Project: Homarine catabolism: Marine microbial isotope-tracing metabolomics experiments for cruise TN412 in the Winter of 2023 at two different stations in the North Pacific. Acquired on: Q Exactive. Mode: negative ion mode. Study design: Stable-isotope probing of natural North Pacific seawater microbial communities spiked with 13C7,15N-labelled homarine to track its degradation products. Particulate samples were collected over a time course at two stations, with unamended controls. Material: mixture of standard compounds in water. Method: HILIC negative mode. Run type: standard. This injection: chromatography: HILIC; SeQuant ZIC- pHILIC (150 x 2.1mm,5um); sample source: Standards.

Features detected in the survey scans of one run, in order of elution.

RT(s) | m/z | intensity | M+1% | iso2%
1278 | 123.067 | 4.3e4 | - | -
1278 | 102.055 | 4.3e4 | - | -
1281 | 144.056 | 1.7e5 | - | -
1281 | 218.068 | 4.7e4 | - | -
1281 | 180.958 | 4.3e4 | - | -
1281 | 103.029 | 4.0e4 | - | -
1281 | 180.041 | 4.0e4 | - | -
1281 | 117.020 | 1.2e5 | - | -
1281 | 123.030 | 5.3e4 | - | -
1281 | 241.084 | 4.3e4 | - | -
1281 | 156.040 | 4.0e4 | - | -
1281 | 80.000 | 3.9e4 | - | -
1281 | 215.068 | 3.9e4 | - | -
1282 | 212.237 | 4.2e4 | - | -
1282 | 139.937 | 4.1e4 | - | -
1283 | 66.017 | 5.5e4 | - | -
1284 | 109.941 | 1.2e5 | - | -
1284 | 184.937 | 7.4e4 | - | -
1285 | 92.049 | 1.1e5 | - | -
1285 | 263.912 | 4.1e4 | - | -
1286 | 207.088 | 4.7e4 | - | -
1286 | 128.034 | 4.4e4 | - | -
1287 | 113.035 | 2.1e5 | - | -
1287 | 140.046 | 1.9e5 | - | -
1287 | 108.056 | 1.5e5 | - | -
1287 | 179.057 | 1.4e5 | - | -
1287 | 127.050 | 1.3e5 | - | -
1287 | 172.051 | 9.0e4 | - | -
1287 | 107.037 | 8.9e4 | - | -
1287 | 124.014 | 7.3e4 | - | -
1287 | 99.055 | 6.6e4 | - | -
1287 | 190.062 | 6.5e4 | - | -
1287 | 182.056 | 6.5e4 | - | -
1287 | 185.046 | 6.2e4 | - | -
1287 | 192.077 | 6.1e4 | - | -
1287 | 131.043 | 6.1e4 | - | -
1287 | 242.105 | 5.9e4 | - | -
1287 | 199.073 | 5.5e4 | - | -
1287 | 164.057 | 5.3e4 | - | -
1287 | 61.005 | 4.8e4 | - | -
1287 | 151.070 | 4.8e4 | - | -
1287 | 125.071 | 4.7e4 | - | -
1287 | 156.041 | 4.7e4 | - | -
1287 | 229.084 | 4.5e4 | - | -
1287 | 108.032 | 4.3e4 | - | -
1288 | 137.940 | 2.4e5 | - | -
1288 | 121.028 | 1.2e5 | - | -
1288 | 117.019 | 8.5e4 | - | -
1288 | 61.027 | 7.3e4 | - | -
1288 | 123.038 | 6.2e4 | - | -
1288 | 96.019 | 5.1e4 | - | -
1290 | 108.027 | 4.2e4 | - | -
1291 | 87.044 | 1.6e5 | - | -
1291 | 264.413 | 5.9e4 | - | -
1293 | 228.089 | 9.2e4 | - | -
1293 | 185.083 | 7.8e4 | - | -
1293 | 112.051 | 6.0e4 | - | -
1293 | 137.054 | 5.4e4 | - | -
1293 | 188.094 | 4.7e4 | - | -
1293 | 112.998 | 4.0e4 | - | -
1293 | 103.029 | 3.9e4 | - | -
1294 | 119.024 | 2.7e5 | - | -
1294 | 117.020 | 1.6e5 | - | -
1294 | 198.078 | 1.6e5 | - | -
1294 | 158.035 | 1.2e5 | - | -
1294 | 203.093 | 1.1e5 | - | -
1294 | 176.046 | 1.1e5 | - | -
1294 | 158.071 | 8.1e4 | - | -
1294 | 164.065 | 7.1e4 | - | -
1294 | 219.088 | 6.6e4 | - | -
1294 | 243.100 | 5.4e4 | - | -
1294 | 189.041 | 5.2e4 | - | -
1294 | 226.073 | 5.1e4 | - | -
1294 | 206.068 | 4.6e4 | - | -
1294 | 124.059 | 4.6e4 | - | -
1294 | 170.047 | 4.6e4 | - | -
1294 | 132.039 | 4.5e4 | - | -
1294 | 153.066 | 4.5e4 | - | -
1294 | 102.018 | 4.4e4 | - | -
1294 | 131.060 | 4.4e4 | - | -
1294 | 182.047 | 4.0e4 | - | -
1294 | 126.019 | 4.6e4 | - | -
1294 | 212.017 | 4.1e4 | - | -
1295 | 190.918 | 4.2e4 | - | -
1296 | 192.077 | 4.7e4 | - | -
1297 | 220.084 | 4.7e4 | - | -
1297 | 215.009 | 4.4e4 | - | -
1299 | 124.039 | 4.4e4 | - | -
1301 | 125.071 | 3.9e4 | - | -
1302 | 80.916 | 4.2e4 | - | -
1305 | 117.019 | 9.7e4 | - | -
1307 | 304.887 | 5.4e4 | - | -
1308 | 255.100 | 5.4e4 | - | -
1309 | 185.046 | 4.5e4 | - | -
1309 | 188.082 | 4.2e4 | - | -
1309 | 211.073 | 4.1e4 | - | -
1310 | 95.979 | 3.9e4 | - | -
1311 | 61.001 | 2.5e5 | - | -
1311 | 119.035 | 4.9e4 | - | -
1311 | 198.956 | 4.7e4 | - | -
1312 | 213.074 | 1.5e5 | - | -
1312 | 116.034 | 5.7e4 | - | -
1312 | 220.084 | 5.1e4 | - | -
1312 | 188.094 | 4.4e4 | - | -
1312 | 148.112 | 4.3e4 | - | -
1314 | 263.912 | 5.1e4 | - | -
1315 | 61.017 | 2.7e5 | - | -
1316 | 107.037 | 7.0e4 | - | -
1316 | 99.055 | 4.4e4 | - | -
1318 | 176.082 | 7.4e4 | - | -
1318 | 218.068 | 6.4e4 | - | -
1318 | 192.077 | 5.0e4 | - | -
1318 | 174.042 | 4.1e4 | - | -
1320 | 211.912 | 5.4e4 | - | -
1320 | 207.088 | 4.4e4 | - | -
1320 | 212.236 | 4.0e4 | - | -
1321 | 94.963 | 5.5e4 | - | -
1321 | 243.100 | 5.1e4 | - | -
1322 | 94.040 | 7.6e4 | - | -
1322 | 61.027 | 5.9e4 | - | -
1322 | 180.041 | 5.0e4 | - | -
1322 | 139.062 | 4.8e4 | - | -
1322 | 112.003 | 4.5e4 | - | -
1322 | 88.003 | 4.0e4 | - | -
1323 | 117.019 | 1.2e5 | - | -
1323 | 176.082 | 4.8e4 | - | -
1323 | 220.084 | 4.7e4 | - | -
1323 | 125.071 | 4.7e4 | - | -
1323 | 242.105 | 4.3e4 | - | -
1323 | 188.094 | 4.3e4 | - | -
1324 | 112.051 | 5.1e4 | - | -
1324 | 229.084 | 4.5e4 | - | -
1324 | 185.046 | 4.4e4 | - | -
1324 | 131.043 | 4.0e4 | - | -
1325 | 110.043 | 1.3e5 | - | -
1325 | 169.051 | 6.9e4 | - | -
1325 | 230.105 | 5.3e4 | - | -
1325 | 144.019 | 5.0e4 | - | -
1325 | 176.065 | 4.1e4 | - | -
1326 | 210.059 | 1.3e5 | - | -
1326 | 117.045 | 1.0e5 | - | -
1326 | 121.059 | 6.5e4 | - | -
1326 | 103.029 | 4.4e4 | - | -
1326 | 156.041 | 4.3e4 | - | -
1326 | 241.084 | 3.9e4 | - | -
1328 | 93.019 | 4.9e4 | - | -
1328 | 194.906 | 4.6e4 | - | -
1329 | 157.011 | 4.4e4 | - | -
1331 | 122.024 | 4.0e4 | - | -
1332 | 61.017 | 3.6e5 | - | -
1332 | 214.081 | 1.7e5 | - | -
1332 | 212.235 | 4.3e4 | - | -
1333 | 199.073 | 3.9e4 | - | -
1333 | 102.055 | 5.2e4 | - | -
1334 | 212.132 | 4.6e4 | - | -
1337 | 117.020 | 1.2e5 | - | -
1337 | 203.057 | 7.0e4 | - | -
1337 | 127.014 | 5.0e4 | - | -
1337 | 126.019 | 4.9e4 | - | -
1337 | 69.016 | 4.9e4 | - | -
1337 | 96.032 | 4.6e4 | - | -
1337 | 61.005 | 4.6e4 | - | -
1337 | 112.003 | 4.0e4 | - | -
1338 | 73.016 | 1.5e5 | - | -
1338 | 114.019 | 1.4e5 | - | -
1339 | 142.040 | 1.3e5 | - | -
1339 | 108.039 | 1.1e5 | - | -
1339 | 156.056 | 9.4e4 | - | -
1339 | 61.036 | 9.1e4 | - | -
1339 | 172.051 | 8.8e4 | - | -
1339 | 219.088 | 6.0e4 | - | -
1339 | 123.038 | 6.0e4 | - | -
1339 | 232.084 | 5.6e4 | - | -
1339 | 167.057 | 5.4e4 | - | -
1339 | 176.082 | 5.2e4 | - | -
1339 | 226.073 | 4.8e4 | - | -
1339 | 194.056 | 4.3e4 | - | -
1339 | 178.073 | 4.2e4 | - | -
1339 | 122.054 | 4.2e4 | - | -
1339 | 180.041 | 4.1e4 | - | -
1339 | 80.916 | 4.0e4 | - | -
1339 | 117.091 | 4.0e4 | - | -
1339 | 190.081 | 3.9e4 | - | -
1340 | 61.017 | 3.2e5 | - | -
1340 | 168.077 | 5.1e4 | - | -
1340 | 118.004 | 4.7e4 | - | -
1341 | 184.937 | 7.2e4 | - | -
1341 | 242.105 | 4.1e4 | - | -
1342 | 109.941 | 9.3e4 | - | -
1346 | 174.041 | 5.0e4 | - | -
1346 | 215.009 | 4.6e4 | - | -
1346 | 148.112 | 4.3e4 | - | -
1346 | 100.039 | 1.0e5 | - | -
1348 | 186.933 | 4.5e4 | - | -
1348 | 173.977 | 4.1e4 | - | -
1350 | 207.088 | 5.1e4 | - | -
1350 | 136.014 | 5.1e4 | - | -
1350 | 146.046 | 4.5e4 | - | -
1350 | 226.921 | 3.9e4 | - | -
1352 | 230.105 | 5.3e4 | - | -
1352 | 263.912 | 4.4e4 | - | -
1354 | 99.055 | 5.4e4 | - | -
1355 | 180.041 | 4.3e4 | - | -
1355 | 192.077 | 4.1e4 | - | -
1355 | 109.003 | 4.1e4 | - | -
1355 | 131.043 | 3.9e4 | - | -
1356 | 117.019 | 9.9e4 | - | -
1356 | 169.051 | 5.5e4 | - | -
1356 | 199.073 | 4.1e4 | - | -
1356 | 94.963 | 4.1e4 | - | -
1356 | 230.068 | 3.9e4 | - | -
1357 | 61.115 | 1.5e5 | - | -
1357 | 107.037 | 6.7e4 | - | -
1357 | 190.062 | 5.8e4 | - | -
1358 | 211.912 | 7.5e4 | - | -
1358 | 212.236 | 5.3e4 | - | -
1358 | 226.073 | 4.4e4 | - | -
1358 | 111.936 | 4.0e4 | - | -
1359 | 61.017 | 3.5e5 | - | -
1359 | 212.132 | 4.4e4 | - | -
1360 | 117.019 | 9.2e4 | - | -
1361 | 196.062 | 5.2e4 | - | -
1361 | 136.014 | 4.8e4 | - | -
1361 | 148.062 | 4.8e4 | - | -
1362 | 73.016 | 1.7e5 | - | -
1362 | 255.100 | 3.9e4 | - | -
1363 | 112.984 | 5.4e4 | - | -
1363 | 123.038 | 4.1e4 | - | -
1365 | 117.020 | 9.7e4 | - | -
1365 | 156.041 | 5.5e4 | - | -
1365 | 164.065 | 5.0e4 | - | -
1365 | 124.058 | 4.1e4 | - | -
1366 | 61.005 | 6.8e4 | - | -
1366 | 117.928 | 4.6e4 | - | -
1368 | 107.037 | 6.3e4 | - | -
1368 | 93.019 | 4.3e4 | - | -
1368 | 118.004 | 4.3e4 | - | -
1369 | 167.045 | 4.5e4 | - | -
1369 | 311.897 | 4.4e4 | - | -
1369 | 163.051 | 4.3e4 | - | -
1370 | 214.081 | 1.5e5 | - | -
1370 | 211.073 | 4.4e4 | - | -
1372 | 117.091 | 5.0e4 | - | -
1372 | 261.913 | 3.9e4 | - | -
1372 | 179.941 | 4.6e4 | - | -
1372 | 225.089 | 4.1e4 | - | -
1373 | 61.001 | 2.2e5 | - | -
1374 | 166.952 | 4.3e4 | - | -
1374 | 96.032 | 4.1e4 | - | -
1376 | 198.956 | 4.7e4 | - | -
1378 | 355.871 | 4.6e4 | - | -
1379 | 253.925 | 4.0e4 | - | -
1380 | 206.952 | 2.1e5 | - | -
1380 | 97.003 | 8.9e4 | - | -
1380 | 123.038 | 4.8e4 | - | -
1380 | 157.011 | 4.6e4 | - | -
1380 | 124.039 | 4.4e4 | - | -
1380 | 230.068 | 4.3e4 | - | -
1380 | 118.004 | 4.3e4 | - | -
1381 | 208.949 | 7.9e4 | - | -
1381 | 190.918 | 5.7e4 | - | -
1383 | 263.912 | 6.3e4 | - | -
1383 | 193.973 | 4.2e4 | - | -
1383 | 93.018 | 4.2e4 | - | -
1383 | 164.057 | 4.0e4 | - | -
1384 | 61.027 | 6.0e4 | - | -
1384 | 271.901 | 4.3e4 | - | -
1385 | 94.029 | 1.9e5 | - | -
1385 | 117.019 | 7.8e4 | - | -
1385 | 222.930 | 7.3e4 | - | -
1385 | 61.027 | 5.9e4 | - | -
1385 | 166.952 | 5.8e4 | - | -
1385 | 232.084 | 5.5e4 | - | -
1385 | 143.035 | 4.7e4 | - | -
1386 | 141.030 | 1.0e5 | - | -
1386 | 158.071 | 4.5e4 | - | -
1386 | 218.068 | 4.2e4 | - | -
1386 | 93.028 | 4.0e4 | - | -
1387 | 61.001 | 2.0e5 | - | -
1389 | 96.959 | 8.8e4 | - | -
1392 | 134.981 | 2.3e5 | - | -
1393 | 250.922 | 5.5e4 | - | -
1393 | 102.988 | 4.0e4 | - | -
1394 | 117.020 | 7.9e4 | - | -
1396 | 311.897 | 4.0e4 | - | -
1397 | 154.025 | 3.9e4 | - | -
1399 | 133.984 | 2.3e5 | - | -
1400 | 61.017 | 2.5e5 | - | -
1403 | 166.025 | 4.9e4 | - | -
1403 | 80.013 | 4.6e4 | - | -
1404 | 124.039 | 6.8e4 | - | -
1404 | 144.019 | 6.0e4 | - | -
1404 | 176.082 | 4.7e4 | - | -
1404 | 94.012 | 4.3e4 | - | -
1407 | 132.039 | 4.0e4 | - | -
1408 | 61.004 | 6.8e4 | - | -
1408 | 93.019 | 4.1e4 | - | -
1409 | 117.020 | 9.1e4 | - | -
1410 | 107.037 | 5.3e4 | - | -
1410 | 61.036 | 6.8e4 | - | -
1410 | 112.014 | 5.4e4 | - | -
1410 | 64.005 | 4.7e4 | - | -
1411 | 61.017 | 3.3e5 | - | -
1411 | 116.927 | 3.2e5 | - | -
1411 | 226.916 | 4.5e4 | - | -
1411 | 117.091 | 4.2e4 | - | -
1411 | 263.912 | 3.9e4 | - | -
1412 | 164.939 | 4.1e4 | - | -
1412 | 196.062 | 3.9e4 | - | -
1413 | 148.062 | 3.9e4 | - | -
1418 | 116.024 | 2.1e5 | - | -
1418 | 61.004 | 4.7e4 | - | -
1419 | 101.023 | 2.0e5 | - | -
1419 | 117.020 | 1.5e5 | - | -
1420 | 122.071 | 5.7e4 | - | -
1421 | 137.046 | 2.3e5 | - | -
1422 | 90.018 | 5.8e4 | - | -
1422 | 145.040 | 5.9e4 | - | -
1422 | 64.005 | 5.3e4 | - | -
1422 | 110.037 | 4.9e4 | - | -
1422 | 248.079 | 4.9e4 | - | -
1422 | 136.039 | 4.3e4 | - | -
1422 | 216.052 | 4.1e4 | - | -
1423 | 61.001 | 3.0e5 | - | -
1423 | 84.027 | 1.8e5 | - | -
1423 | 117.020 | 1.7e5 | - | -
1423 | 64.018 | 6.9e4 | - | -
1423 | 163.025 | 5.9e4 | - | -
1423 | 137.071 | 4.7e4 | - | -
1423 | 155.035 | 4.6e4 | - | -
1423 | 215.068 | 4.6e4 | - | -
1423 | 193.036 | 4.2e4 | - | -
1423 | 233.068 | 4.2e4 | - | -
1424 | 94.040 | 9.0e4 | - | -
1424 | 118.004 | 5.9e4 | - | -
1424 | 164.057 | 5.7e4 | - | -
1424 | 100.998 | 4.5e4 | - | -
1425 | 206.068 | 8.0e4 | - | -
1425 | 144.029 | 6.2e4 | - | -
1425 | 244.084 | 6.1e4 | - | -
1425 | 204.089 | 6.0e4 | - | -
1425 | 121.059 | 4.5e4 | - | -
1425 | 131.024 | 4.0e4 | - | -
1426 | 133.040 | 3.5e5 | - | -
1426 | 117.020 | 1.5e5 | - | -
1426 | 165.066 | 6.1e4 | - | -
1426 | 223.083 | 5.9e4 | - | -
1426 | 112.027 | 5.6e4 | - | -
1426 | 178.073 | 5.2e4 | - | -
1426 | 162.078 | 5.2e4 | - | -
1426 | 67.001 | 4.9e4 | - | -
1426 | 107.011 | 4.9e4 | - | -
1426 | 246.100 | 4.9e4 | - | -
1427 | 219.088 | 7.2e4 | - | -
1427 | 176.082 | 6.9e4 | - | -
1427 | 107.037 | 5.7e4 | - | -
1427 | 215.057 | 4.7e4 | - | -
1427 | 167.065 | 4.2e4 | - | -
1428 | 197.068 | 4.3e4 | - | -
1428 | 157.011 | 4.2e4 | - | -
1429 | 230.068 | 6.9e4 | - | -
1429 | 61.036 | 5.7e4 | - | -
1429 | 126.066 | 5.3e4 | - | -
1429 | 165.049 | 4.4e4 | - | -
1430 | 112.998 | 8.0e4 | - | -
1430 | 125.054 | 4.6e4 | - | -
1430 | 157.025 | 4.5e4 | - | -
1430 | 124.027 | 4.2e4 | - | -
1430 | 131.045 | 4.1e4 | - | -
1431 | 196.062 | 5.0e4 | - | -
1431 | 210.078 | 4.3e4 | - | -
1431 | 112.984 | 3.9e4 | - | -
1432 | 61.027 | 6.8e4 | - | -
1432 | 161.035 | 5.5e4 | - | -
1432 | 250.922 | 5.0e4 | - | -
1432 | 115.003 | 4.4e4 | - | -
1433 | 61.002 | 1.7e5 | - | -
1433 | 184.072 | 6.9e4 | - | -
1433 | 164.065 | 6.3e4 | - | -
1433 | 204.052 | 5.9e4 | - | -
1433 | 144.019 | 5.6e4 | - | -
1433 | 117.030 | 5.1e4 | - | -
1433 | 178.025 | 5.0e4 | - | -
1433 | 188.065 | 4.9e4 | - | -
1433 | 97.011 | 4.8e4 | - | -
1433 | 158.072 | 4.5e4 | - | -
1433 | 202.062 | 4.1e4 | - | -
1433 | 152.034 | 4.1e4 | - | -
1434 | 100.003 | 2.9e5 | - | -
1434 | 169.025 | 5.5e4 | - | -
1434 | 151.014 | 5.3e4 | - | -
1434 | 112.022 | 5.2e4 | - | -
1435 | 161.082 | 5.4e4 | - | -
1435 | 89.013 | 2.4e5 | - | -
1435 | 100.998 | 1.2e5 | - | -
1435 | 220.084 | 7.9e4 | - | -
1435 | 146.054 | 6.1e4 | - | -
1435 | 63.961 | 6.1e4 | - | -
1435 | 188.046 | 6.0e4 | - | -
1435 | 169.051 | 5.9e4 | - | -
